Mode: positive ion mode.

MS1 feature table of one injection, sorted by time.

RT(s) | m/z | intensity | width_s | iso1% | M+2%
821 | 186.985 | 3.9e1 | 3 | - | -
821 | 290.619 | 1.4e1 | 4 | - | -
821 | 137.966 | 1.3e1 | 11 | - | -
821 | 633.430 | 1.2e1 | 4 | - | -
821 | 888.555 | 1.2e1 | 4 | - | -
822 | 138.979 | 1.3e1 | 4 | - | -
822 | 154.974 | 1.9e1 | 6 | - | -
823 | 100.013 | 1.7e1 | 8 | - | -
823 | 101.510 | 1.4e1 | 12 | - | -
823 | 140.956 | 1.2e1 | 5 | - | -
824 | 144.987 | 1.7e1 | 4 | - | -
825 | 156.995 | 1.3e1 | 5 | - | -
826 | 399.308 | 1.5e1 | 5 | - | -
826 | 512.423 | 2.3e1 | 5 | - | -
826 | 158.964 | 2.3e1 | 4 | - | -
826 | 284.918 | 1.6e1 | 4 | - | -
827 | 524.377 | 5.0e1 | 3 | 37 | -
828 | 142.991 | 1.7e1 | 5 | - | -
828 | 399.313 | 1.5e1 | 7 | - | -
829 | 186.985 | 3.4e1 | 4 | 12 | -
829 | 117.966 | 1.8e1 | 9 | - | -
829 | 138.978 | 1.4e1 | 7 | - | -
829 | 313.911 | 1.4e1 | 6 | - | -
829 | 468.395 | 1.4e1 | 5 | - | -
830 | 417.243 | 1.2e1 | 6 | - | -
830 | 263.239 | 1.3e1 | 3 | - | -
830 | 144.985 | 1.2e1 | 6 | - | -
831 | 141.003 | 2.9e1 | 4 | - | -
831 | 154.974 | 1.9e1 | 9 | - | -
831 | 429.328 | 1.7e1 | 7 | - | -
832 | 141.985 | 5.1e1 | 8 | - | -
832 | 113.018 | 3.8e1 | 84 | - | -
833 | 115.968 | 3.3e1 | 23 | - | -
833 | 145.959 | 2.6e1 | 12 | - | -
834 | 284.919 | 1.8e1 | 5 | - | -
834 | 337.276 | 1.5e1 | 6 | - | -
835 | 182.971 | 4.5e1 | 10 | - | -
836 | 186.981 | 4.4e1 | 15 | - | -
836 | 223.994 | 3.4e1 | 22 | - | -
836 | 241.891 | 2.7e1 | 6 | 26 | -
836 | 114.017 | 1.3e1 | 8 | - | -
837 | 138.983 | 1.3e1 | 6 | - | -
837 | 142.994 | 2.1e1 | 10 | - | -
837 | 144.989 | 1.8e1 | 5 | - | -
838 | 117.962 | 1.1e1 | 7 | - | -
839 | 113.967 | 2.2e1 | 4 | - | -
839 | 141.989 | 4.4e1 | 18 | - | -
839 | 599.422 | 3.5e1 | 5 | 63 | -
840 | 633.411 | 3.3e1 | 3 | - | -
840 | 617.423 | 2.8e1 | 5 | - | -
840 | 158.968 | 2.5e1 | 21 | - | -
841 | 140.999 | 4.6e1 | 16 | - | -
841 | 633.423 | 2.9e1 | 4 | - | -
841 | 137.969 | 1.1e1 | 10 | - | -
841 | 101.508 | 1.1e1 | 18 | - | -
841 | 790.596 | 1.1e1 | 6 | - | -
843 | 101.074 | 2.2e1 | 41 | - | -
844 | 746.567 | 1.8e1 | 7 | - | -
844 | 115.971 | 2.8e1 | 6 | - | -
845 | 143.965 | 5.6e1 | 52 | - | -
845 | 263.243 | 3.8e1 | 4 | - | -
845 | 443.345 | 1.3e1 | 4 | - | -
845 | 241.890 | 2.5e1 | 7 | - | -
845 | 144.986 | 1.3e1 | 10 | - | -
845 | 101.511 | 1.2e1 | 4 | - | -
846 | 245.890 | 2.1e1 | 8 | - | -
846 | 223.994 | 3.0e1 | 12 | - | -
848 | 352.327 | 2.7e1 | 4 | - | -
848 | 526.432 | 1.4e1 | 9 | - | -
848 | 141.964 | 3.1e1 | 4 | - | -
848 | 337.152 | 2.8e1 | 5 | - | -
848 | 101.070 | 2.5e1 | 4 | - | -
848 | 599.418 | 1.5e1 | 3 | - | -
849 | 333.153 | 2.2e1 | 4 | - | -
849 | 115.968 | 3.0e1 | 13 | - | -
849 | 570.467 | 1.2e1 | 5 | - | -
850 | 138.980 | 1.4e1 | 3 | - | -
850 | 101.508 | 1.3e1 | 7 | - | -
851 | 186.990 | 2.7e1 | 5 | - | -
851 | 243.891 | 3.8e1 | 24 | - | -
851 | 140.997 | 3.8e1 | 8 | - | -
851 | 313.904 | 1.2e1 | 4 | - | -
852 | 144.989 | 2.1e1 | 4 | - | -
852 | 113.967 | 2.0e1 | 17 | - | -
852 | 182.970 | 4.4e1 | 16 | - | -
852 | 241.891 | 2.5e1 | 3 | - | -
852 | 156.996 | 1.6e1 | 7 | - | -
852 | 137.971 | 1.1e1 | 7 | - | -
853 | 767.399 | 1.4e1 | 4 | - | -
853 | 273.092 | 1.3e1 | 5 | - | -
853 | 728.496 | 3.6e1 | 4 | - | -
853 | 550.434 | 3.6e1 | 8 | - | -
853 | 271.090 | 2.2e1 | 5 | - | -
854 | 728.510 | 4.5e1 | 5 | - | -
854 | 385.196 | 3.8e1 | 6 | - | -
854 | 142.992 | 1.9e1 | 6 | - | -
854 | 335.269 | 3.3e1 | 6 | - | -
855 | 815.399 | 1.4e1 | 4 | - | -
855 | 546.502 | 1.2e1 | 5 | - | -
855 | 141.001 | 5.1e1 | 9 | - | -
856 | 186.985 | 4.2e1 | 8 | - | -
856 | 284.921 | 2.3e1 | 11 | - | -
856 | 241.896 | 1.9e1 | 4 | - | -
856 | 452.405 | 1.3e1 | 7 | - | -
856 | 141.987 | 4.7e1 | 4 | - | -
856 | 243.889 | 3.8e1 | 4 | - | -
856 | 384.700 | 2.8e1 | 4 | - | -
856 | 158.969 | 2.0e1 | 11 | - | -
857 | 433.246 | 1.9e1 | 9 | - | -
857 | 385.700 | 1.6e1 | 5 | - | -
857 | 337.284 | 4.5e1 | 4 | - | -
857 | 335.280 | 1.5e1 | 4 | - | -
857 | 114.020 | 1.4e1 | 12 | - | -
858 | 672.438 | 5.5e1 | 5 | - | -
858 | 383.263 | 3.8e1 | 4 | - | -
858 | 337.278 | 3.7e1 | 6 | - | -
858 | 365.259 | 2.2e1 | 4 | - | -
858 | 398.255 | 1.9e1 | 5 | - | -
858 | 271.190 | 1.7e1 | 7 | - | -
858 | 433.252 | 1.7e1 | 4 | - | -
858 | 632.416 | 1.7e1 | 9 | - | -
858 | 749.435 | 1.2e1 | 7 | - | -
858 | 581.407 | 4.6e1 | 5 | - | -
858 | 597.400 | 2.5e1 | 4 | - | -
858 | 245.232 | 2.5e1 | 3 | - | -
858 | 574.410 | 2.5e1 | 5 | - | -
858 | 649.404 | 2.2e1 | 5 | - | -
858 | 233.158 | 1.6e1 | 3 | - | -
859 | 598.409 | 2.2e1 | 4 | - | -
859 | 154.979 | 1.8e1 | 7 | - | -
859 | 256.913 | 1.3e1 | 4 | - | -
860 | 223.995 | 2.8e1 | 8 | - | -
860 | 101.071 | 1.9e1 | 10 | - | -
860 | 487.363 | 1.2e1 | 5 | - | -
862 | 145.957 | 2.6e1 | 3 | - | -
862 | 182.968 | 5.0e1 | 19 | - | -
862 | 452.418 | 1.2e1 | 4 | - | -
863 | 443.342 | 1.7e1 | 4 | - | -
863 | 606.592 | 1.2e1 | 4 | - | -
864 | 241.890 | 2.4e1 | 4 | - | -
864 | 702.532 | 1.1e1 | 7 | - | -
864 | 634.651 | 1.1e1 | 9 | - | -
864 | 311.261 | 4.4e1 | 4 | - | -
864 | 144.990 | 1.5e1 | 6 | - | -
865 | 284.912 | 2.2e1 | 3 | - | -
865 | 270.602 | 1.2e1 | 6 | - | -
866 | 312.261 | 1.3e1 | 6 | - | -
867 | 140.999 | 5.1e1 | 14 | - | -
867 | 182.194 | 1.5e1 | 11 | - | -
867 | 313.909 | 1.4e1 | 3 | - | -
867 | 117.963 | 1.2e1 | 26 | - | -
867 | 467.279 | 1.1e1 | 8 | - | -
868 | 540.194 | 1.8e1 | 3 | - | -
868 | 311.266 | 5.0e1 | 17 | - | -
868 | 141.990 | 4.3e1 | 5 | - | -
868 | 115.966 | 2.5e1 | 5 | - | -
868 | 284.918 | 2.4e1 | 7 | - | -
868 | 464.421 | 1.1e1 | 4 | - | -
869 | 539.200 | 5.5e1 | 13 | - | -
869 | 466.267 | 4.7e1 | 19 | - | -
869 | 223.998 | 2.9e1 | 3 | - | -
869 | 144.986 | 1.8e1 | 8 | - | -
869 | 269.102 | 1.4e1 | 3 | - | -
869 | 483.272 | 2.0e1 | 9 | - | -
869 | 271.101 | 1.8e1 | 6 | - | -
869 | 731.444 | 1.1e1 | 4 | - | -
870 | 505.258 | 4.4e1 | 8 | - | -
870 | 452.411 | 1.4e1 | 4 | - | -
870 | 537.206 | 1.9e1 | 4 | - | -
870 | 165.994 | 1.9e1 | 5 | - | -
871 | 541.188 | 2.7e1 | 10 | - | -
871 | 113.969 | 2.0e1 | 9 | - | -
872 | 540.544 | 1.3e1 | 3 | - | -
872 | 705.463 | 2.5e1 | 5 | - | -
872 | 497.313 | 2.4e1 | 6 | - | -
872 | 723.478 | 2.1e1 | 8 | - | -
873 | 243.891 | 4.8e1 | 12 | - | -
873 | 270.100 | 3.7e1 | 3 | - | -
873 | 141.962 | 2.8e1 | 12 | - | -
873 | 639.150 | 1.1e1 | 5 | - | -
873 | 706.475 | 1.4e1 | 4 | - | -
874 | 505.254 | 3.3e1 | 9 | - | -
874 | 552.543 | 1.9e1 | 5 | - | -
874 | 492.467 | 1.6e1 | 6 | - | -
874 | 113.017 | 3.4e1 | 7 | - | -
875 | 580.593 | 1.6e1 | 6 | - | -
875 | 399.203 | 1.2e1 | 4 | - | -
875 | 758.518 | 4.5e1 | 5 | - | -
875 | 182.973 | 4.5e1 | 5 | - | -
875 | 223.992 | 2.9e1 | 7 | - | -
875 | 622.636 | 1.3e1 | 6 | - | -
875 | 480.461 | 1.3e1 | 14 | - | -
876 | 726.484 | 2.0e1 | 5 | - | -
876 | 165.990 | 1.7e1 | 3 | - | -
876 | 270.104 | 3.2e1 | 8 | - | -
876 | 101.507 | 1.4e1 | 12 | - | -
876 | 101.012 | 1.2e1 | 10 | - | -
877 | 726.484 | 2.0e1 | 5 | - | -
877 | 313.908 | 1.6e1 | 6 | - | -
877 | 564.558 | 1.4e1 | 8 | - | -
